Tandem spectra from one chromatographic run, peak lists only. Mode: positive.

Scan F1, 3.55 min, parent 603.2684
m/z:
227.060 228.064 245.071 263.081 415.165 416.168
Abund:
534 49 395 157 999 214

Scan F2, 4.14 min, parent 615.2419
m/z:
615.242
Abund:
999

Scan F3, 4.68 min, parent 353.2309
m/z:
99.047 105.072 160.992 163.074 195.101 229.072 351.215 353.229
Abund:
48 56 99 52 46 60 117 999

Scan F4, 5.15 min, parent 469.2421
m/z:
233.081 259.155 277.069 466.251 467.226 469.242
Abund:
54 56 82 77 66 999

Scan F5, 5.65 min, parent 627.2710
m/z:
213.113 214.116 227.060 227.129 245.073 269.074 283.092 397.151 401.148 439.164 440.169 453.179 454.183 457.175 542.018 624.034 625.042 627.268
Abund:
395 130 242 657 156 101 122 101 135 872 335 487 107 415 119 792 243 999

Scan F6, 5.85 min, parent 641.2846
m/z:
227.061 227.128 228.132 245.072 263.081 283.086 301.103 397.156 398.160 415.165 437.188 453.181 454.185 471.189 472.199 639.339 641.284
Abund:
235 519 135 118 63 122 48 155 38 42 99 813 187 226 72 44 999

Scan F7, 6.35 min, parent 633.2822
m/z:
135.005 320.140 321.140 337.105 631.338 633.285
Abund:
51 208 57 88 63 999

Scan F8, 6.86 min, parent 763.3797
m/z:
321.145 365.137 366.141 419.184 420.186 421.234 422.236
Abund:
130 499 76 705 172 999 194

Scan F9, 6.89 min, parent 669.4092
m/z:
319.195 337.204 343.221 369.174 371.165 372.170 373.166 622.034 666.419 667.417
Abund:
59 59 47 48 999 188 45 46 106 65

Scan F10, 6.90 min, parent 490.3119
m/z:
133.086 319.195 365.147 366.152 383.159 401.164 419.176 487.271 487.308 490.312
Abund:
41 117 403 75 286 178 205 43 72 999

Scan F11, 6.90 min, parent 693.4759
m/z:
184.074 337.207 343.225 657.433 658.448 691.453 693.476
Abund:
15 14 23 41 17 34 999

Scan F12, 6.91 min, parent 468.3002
m/z:
133.088 137.136 319.196 337.207 343.224 449.154 465.296 468.300
Abund:
59 50 171 65 98 49 120 999

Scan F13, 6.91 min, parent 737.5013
m/z:
133.090 144.076 261.111 423.236 497.242 705.407 705.917 735.430 735.489 737.502
Abund:
13 11 9 9 9 18 11 11 31 999

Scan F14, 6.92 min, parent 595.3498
m/z:
121.066 133.088 166.090 319.197 337.210 407.195 463.249 551.310 565.997 566.644 593.342 593.394 593.678 595.350
Abund:
71 64 77 161 61 61 73 74 68 61 137 84 182 999

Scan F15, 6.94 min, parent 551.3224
m/z:
133.087 209.079 343.222 548.372 549.321 551.323
Abund:
104 59 68 56 166 999

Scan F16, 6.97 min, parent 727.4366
m/z:
80.056 133.087 163.119 166.088 177.113 239.139 247.206 311.199 319.192 337.200 343.217 495.249 657.437 679.419 724.429 724.948 725.440 727.434
Abund:
11 25 9 10 12 9 17 9 11 11 11 9 22 9 12 10 28 999

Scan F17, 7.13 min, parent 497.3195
m/z:
89.060 133.087 177.112 335.189 379.161 385.179 397.177 415.187 433.194 451.204 478.304 494.314 494.814 495.322 497.319
Abund:
69 81 37 27 101 27 45 78 66 31 25 37 30 77 999

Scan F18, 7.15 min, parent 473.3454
m/z:
427.323 473.345
Abund:
8 999

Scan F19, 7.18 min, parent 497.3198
m/z:
89.062 133.087 177.112 233.076 379.161 385.176 397.173 415.187 433.199 494.312 494.814 495.310 497.319
Abund:
24 26 12 8 17 12 15 30 9 29 35 22 999

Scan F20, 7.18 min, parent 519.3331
m/z:
517.372 519.332
Abund:
835 999

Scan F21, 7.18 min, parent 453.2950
m/z:
89.061 275.112 379.163 385.181 386.193 450.281 450.785 451.300 453.293
Abund:
45 17 20 59 32 61 100 24 999

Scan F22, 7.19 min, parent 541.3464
m/z:
89.062 124.081 133.089 385.182 397.174 538.340 538.846 539.343 541.344
Abund:
11 7 8 9 13 21 12 12 999

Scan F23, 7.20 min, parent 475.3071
m/z:
473.346 475.305
Abund:
970 999

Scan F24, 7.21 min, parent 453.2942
m/z:
89.060 107.085 133.086 177.112 277.094 303.113 335.185 353.201 371.213 385.178 450.286 450.783 451.290 451.781 453.293
Abund:
26 10 12 17 10 9 12 22 10 13 64 27 16 10 999

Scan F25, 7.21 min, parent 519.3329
m/z:
89.061 177.112 289.160 385.177 395.140 516.327 516.829 517.372 519.332
Abund:
10 32 9 11 12 31 37 214 999

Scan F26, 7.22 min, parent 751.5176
m/z:
749.498 751.517
Abund:
6 999

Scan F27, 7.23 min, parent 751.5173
m/z:
751.517
Abund:
999

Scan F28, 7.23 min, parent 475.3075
m/z:
85.102 89.059 124.082 133.088 177.112 341.210 472.302 472.798 473.344 473.803 475.306
Abund:
11 9 9 12 10 7 31 41 179 8 999

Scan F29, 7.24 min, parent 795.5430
m/z:
795.543
Abund:
999

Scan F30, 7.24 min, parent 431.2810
m/z:
89.060 133.084 147.117 233.071 277.098 285.140 428.273 428.771 429.321 431.279
Abund:
67 67 22 34 28 23 100 133 310 999

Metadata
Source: Homo sapiens
MS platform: maXis
Run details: method: C18 RP-UHPLC, positive, Bruker maXis Impact; treatment: before probiotic supplement; material: vaginal swab; clinical group: pregnant
Project: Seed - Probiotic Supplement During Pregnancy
